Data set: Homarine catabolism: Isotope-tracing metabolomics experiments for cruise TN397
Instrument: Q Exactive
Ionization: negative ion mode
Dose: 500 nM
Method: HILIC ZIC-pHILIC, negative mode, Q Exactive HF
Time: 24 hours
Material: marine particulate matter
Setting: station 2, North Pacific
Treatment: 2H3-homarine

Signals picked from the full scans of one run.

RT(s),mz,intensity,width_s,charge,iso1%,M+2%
163,122.0349,5.0e5,42,-,-,-
163,123.0665,1.8e5,16,-,-,-
163,158.0464,1.7e5,10,-,-,-
163,160.0620,1.7e5,15,-,-,-
163,213.0888,1.2e5,9,-,-,-
163,146.0543,7.5e4,35,-,-,-
163,218.1046,7.2e4,12,-,-,-
163,93.0276,6.9e4,16,-,-,-
163,179.0568,6.5e4,45,-,-,-
163,152.0820,5.5e4,8,-,-,-
163,164.0651,5.3e4,23,-,-,-
163,139.0615,5.3e4,14,-,-,-
163,193.0726,5.0e4,43,-,-,-
163,124.0586,4.9e4,8,-,-,-
163,151.0697,4.4e4,15,-,-,-
164,76.9868,3.7e5,11,-,-,-
164,125.0710,7.9e4,14,-,-,-
164,170.0464,5.6e4,26,-,-,-
165,201.0889,8.1e4,8,-,-,-
165,187.0732,8.1e4,43,-,-,-
165,211.0735,7.6e4,16,-,-,-
165,143.0352,6.0e4,26,-,-,-
165,134.0543,6.0e4,6,-,-,-
165,126.0298,5.4e4,11,-,-,-
165,257.1154,4.8e4,5,-,-,-
166,135.9699,1.2e5,20,-,-,-
166,61.0430,6.9e4,17,-,-,-
166,227.2015,6.0e4,14,-,-,-
166,237.0893,5.6e4,20,-,-,-
166,255.0998,4.6e4,8,-,-,-
167,61.0271,1.0e5,18,-,-,-
167,164.0571,5.2e4,7,-,-,-
169,293.1763,8.5e4,12,-,-,-
169,178.0615,6.0e4,23,-,-,-
169,137.0539,5.8e4,22,-,-,-
169,116.9334,6.7e4,39,-,-,-
169,176.0571,6.2e4,46,-,-,-
170,117.0545,6.6e4,14,-,-,-
171,99.0440,5.3e4,26,-,-,-
173,96.0192,5.2e4,28,-,-,-
174,96.9837,6.1e4,25,-,-,-
175,79.0289,1.3e5,6,-,-,-
175,213.0890,1.3e5,25,-,-,-
175,184.0622,1.3e5,12,-,-,-
175,117.0195,9.7e4,6,-,-,-
175,211.0733,9.1e4,8,-,-,-
175,178.0727,6.3e4,29,-,-,-
175,221.1543,5.7e4,25,-,-,-
176,95.0239,5.7e5,26,-,-,-
176,61.0012,4.1e5,3,-,-,-
176,123.0666,2.3e5,26,-,-,-
176,104.0243,2.0e5,26,-,-,-
176,241.0835,1.0e5,14,-,-,-
176,203.0933,9.9e4,44,-,-,-
176,150.0300,8.3e4,7,-,-,-
176,103.0290,7.4e4,31,-,-,-
176,227.1046,6.7e4,18,-,-,-
176,157.0113,6.4e4,10,-,-,-
176,151.0504,6.0e4,40,-,-,-
176,230.1047,5.7e4,13,-,-,-
177,100.9845,8.5e4,78,-,-,-
177,171.1383,7.0e4,34,-,-,-
178,61.0006,5.9e5,23,-,-,-
178,87.0440,5.3e5,16,-,-,-
178,137.9396,4.8e5,193,-,-,-
178,139.0504,1.0e5,25,-,-,-
178,164.0570,7.5e4,18,-,-,-
178,96.0443,7.5e4,56,-,-,-
178,139.0616,6.9e4,21,-,-,-
178,205.0721,6.3e4,28,-,-,-
178,137.0710,6.1e4,6,-,-,-
178,115.0026,5.7e4,22,-,-,-
178,112.0141,5.4e4,49,-,-,-
178,85.0031,5.2e4,23,-,-,-
178,149.0540,4.5e4,6,-,-,-
178,172.0509,4.4e4,7,-,-,-
179,108.0444,5.1e4,14,-,-,-
179,126.0299,5.1e4,19,-,-,-
179,147.0555,5.9e4,18,-,-,-
179,123.0301,5.0e4,13,-,-,-
180,117.0196,1.2e5,8,-,-,-
180,136.9474,5.2e4,11,-,-,-
181,61.0173,5.6e5,4,-,-,-
181,200.0573,5.0e4,15,-,-,-
181,473.2828,4.7e4,17,-,-,-
181,132.0193,4.6e4,16,-,-,-
183,289.0931,7.5e4,18,-,-,-
183,96.0192,6.2e4,9,-,-,-
183,108.0322,4.3e4,6,-,-,-
184,66.0166,6.8e4,13,-,-,-
184,201.0889,6.5e4,34,-,-,-
185,126.0662,5.1e4,5,-,-,-
185,134.0543,4.8e4,16,-,-,-
186,192.9129,1.1e5,9,-,-,-
186,194.9099,7.3e4,12,-,-,-
187,251.1043,5.2e4,14,-,-,-
187,227.2015,4.8e4,13,-,-,-
187,115.0138,4.5e4,9,-,-,-
188,134.0714,2.9e5,27,-,-,-
188,164.0821,1.1e5,58,-,-,-
